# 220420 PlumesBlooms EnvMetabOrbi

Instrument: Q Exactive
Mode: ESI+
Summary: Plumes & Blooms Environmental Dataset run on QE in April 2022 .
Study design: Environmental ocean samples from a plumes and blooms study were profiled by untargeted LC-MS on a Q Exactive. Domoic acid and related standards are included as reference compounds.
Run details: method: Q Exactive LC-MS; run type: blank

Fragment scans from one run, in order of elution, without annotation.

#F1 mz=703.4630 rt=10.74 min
86.0061 33
102.0010 18
161.1323 6
198.1312 31
214.1262 100
242.9876 16
417.1655 10
459.1754 6
529.2529 21
658.4077 22

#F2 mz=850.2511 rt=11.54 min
91.0575 53
167.0555 18
223.0641 18
225.0432 19
285.0099 49
299.0620 56
355.0701 100
359.0288 47
371.1016 28
429.0894 22

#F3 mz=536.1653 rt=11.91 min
91.0574 12
149.0450 22
167.0556 23
239.0947 8
281.0515 21
283.0310 5
299.0618 100
344.9763 15
359.0294 8
415.0363 14

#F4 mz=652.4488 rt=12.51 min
153.0221 3
314.0325 4
314.0728 7
314.1042 5
327.0781 39
338.8401 3
397.1573 31
467.2344 52
537.3131 100
607.3917 43

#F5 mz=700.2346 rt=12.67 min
91.0575 51
223.0639 24
225.0432 19
285.0099 51
297.0827 12
299.0620 58
355.0703 100
359.0289 44
371.1019 30
429.0902 21
